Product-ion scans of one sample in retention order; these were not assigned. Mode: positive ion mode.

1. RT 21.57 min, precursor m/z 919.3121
309.3089;12.0,
311.2885;9.9,
364.1375;8.1,
365.3195;7.1,
492.4656;38.8,
577.4703;6.4,
613.5362;8.3,
644.5315;6.9,
694.8753;8.4,
733.6924;7.0,
768.7853;10.4,
769.7667;16.5,
783.2853;8.8,
787.6741;8.8,
791.6434;7.6,
812.4501;9.6,
816.7503;6.3,
818.7432;22.3,
825.7792;8.0,
831.0839;19.5,
832.1782;8.9,
834.4376;100.0,
844.7393;7.6,
845.6946;17.6,
855.6990;7.9,
856.6601;20.7,
857.4387;11.0,
858.7253;18.6,
859.6296;27.1,
860.7657;84.5,
861.7358;43.8,
875.5555;7.1,
881.7658;8.8,
883.7283;9.7,
900.8098;35.0,
901.8778;24.0

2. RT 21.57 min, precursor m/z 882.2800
163.0610;5.6,
223.0654;3.9,
225.0608;2.6,
237.0803;100.0,
238.0808;43.0,
239.0768;56.2,
240.0778;9.7,
241.0735;3.1,
311.0990;4.6,
312.0995;2.7,
313.0972;5.9

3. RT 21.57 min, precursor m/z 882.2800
237.0832;5.5,
238.0452;4.4,
239.0603;5.0,
831.1862;2.0,
832.6160;20.5,
833.2816;100.0

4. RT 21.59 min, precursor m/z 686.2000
147.0662;15.3,
149.0454;42.7,
151.0424;9.0,
207.0328;15.4,
221.0851;69.8,
222.0858;20.2,
223.0807;24.0,
225.0438;36.2,
226.0441;10.9,
227.0394;8.4,
239.0959;15.1,
267.0004;11.6,
268.9980;6.2,
281.0524;20.6,
283.0499;12.7,
285.0108;19.6,
287.0072;10.8,
299.0628;12.8,
300.0618;7.2,
301.0602;6.3,
341.0189;95.8,
342.0195;58.1,
343.0170;100.0,
355.0710;54.5,
356.0711;31.9,
357.0691;58.7,
359.0299;63.3,
360.0303;30.0,
361.0273;67.5,
400.9858;10.3,
401.9853;9.1,
402.9839;18.6,
429.0908;20.1,
430.0902;17.2,
431.0880;44.8,
477.0029;9.8

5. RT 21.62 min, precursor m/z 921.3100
311.3027;4.2,
492.4965;10.3,
506.4197;15.7,
507.2709;4.4,
537.4949;8.8,
546.2289;6.9,
553.0860;4.6,
554.3284;8.1,
561.8679;6.1,
582.0521;4.7,
604.4448;5.8,
651.6198;6.3,
679.5101;8.7,
731.7238;4.6,
732.5873;10.9,
755.0239;12.1,
755.8005;8.2,
791.3648;5.8,
801.6972;7.0,
802.6567;11.6,
806.8974;5.3,
808.5755;5.5,
833.6481;7.3,
835.5641;38.6,
836.6642;44.4,
858.7507;5.6,
860.6357;73.9,
861.5853;100.0,
862.5686;56.4,
863.4512;11.5,
876.8323;4.7,
879.1328;14.7,
899.2480;9.6,
902.6272;16.6,
903.6569;33.4,
904.8104;19.5

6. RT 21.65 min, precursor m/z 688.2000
147.0661;13.3,
149.0455;41.9,
149.0627;7.8,
151.0417;17.5,
207.0329;10.3,
221.0850;29.4,
222.0856;15.7,
223.0811;32.6,
225.0443;17.6,
226.0434;11.6,
227.0398;20.7,
239.0949;9.2,
281.0511;10.0,
283.0488;17.2,
287.0081;16.6,
301.0611;8.8,
341.0190;35.8,
342.0190;31.7,
343.0166;100.0,
344.0168;39.2,
345.0150;37.4,
355.0707;19.2,
356.0706;20.6,
357.0692;53.8,
358.0689;24.1,
359.0359;21.9,
359.0611;21.4,
360.0299;19.7,
361.0276;65.8,
362.0278;23.4,
363.0260;25.5,
402.9847;11.4,
404.9830;9.4,
431.0876;21.4,
432.0887;14.3,
433.0865;19.2

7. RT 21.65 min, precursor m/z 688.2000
221.1487;2.4,
341.0834;3.5,
342.0372;5.1,
343.0243;14.8,
344.0962;5.2,
345.0530;4.6,
355.0479;4.1,
356.1219;7.8,
357.0565;21.7,
358.1292;6.1,
359.1098;11.7,
429.1065;13.5,
430.1683;23.7,
431.0993;100.0,
432.1091;52.1,
433.1007;80.2,
447.2579;2.6,
449.2214;3.6,
655.1523;2.7,
670.5433;3.0,
671.4082;5.8

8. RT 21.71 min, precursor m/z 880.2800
163.0617;3.1,
184.0739;2.6,
223.0645;3.4,
237.0803;100.0,
238.0809;28.6,
239.0770;21.0,
311.1018;4.9,
312.0988;2.2

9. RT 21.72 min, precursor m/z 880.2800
237.0595;10.6,
238.0554;3.8,
239.0377;2.2,
609.1585;2.1,
794.9439;2.0,
795.6699;2.2,
820.5558;2.1,
829.7137;3.2,
831.1463;100.0,
862.6959;2.3

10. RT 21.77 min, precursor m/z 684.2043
147.0661;9.7,
149.0455;26.7,
167.0560;2.6,
207.0333;10.0,
221.0851;42.4,
223.0646;5.3,
225.0437;22.9,
239.0960;10.9,
266.9998;10.1,
281.0522;16.7,
285.0104;17.4,
295.1034;3.3,
299.0622;8.4,
324.9868;2.7,
341.0190;100.0,
355.0712;65.2,
359.0300;60.5,
400.9855;15.5,
415.0380;2.4,
418.9972;3.9,
429.0900;35.6,
475.0047;6.2,
569.4055;3.6,
595.9381;4.3

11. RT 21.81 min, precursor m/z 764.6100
184.0437;100.0,
185.0252;28.3,
186.0407;9.0

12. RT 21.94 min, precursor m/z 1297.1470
1174.1704;2.0,
1175.1237;12.6,
1248.9664;23.6,
1261.7168;3.2,
1263.0389;100.0,
1264.9075;15.4,
1281.0398;5.2

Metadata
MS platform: LTQ Velos ETD
Method: lipidomics LC-MS/MS positive mode
Run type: pooled QC
Title: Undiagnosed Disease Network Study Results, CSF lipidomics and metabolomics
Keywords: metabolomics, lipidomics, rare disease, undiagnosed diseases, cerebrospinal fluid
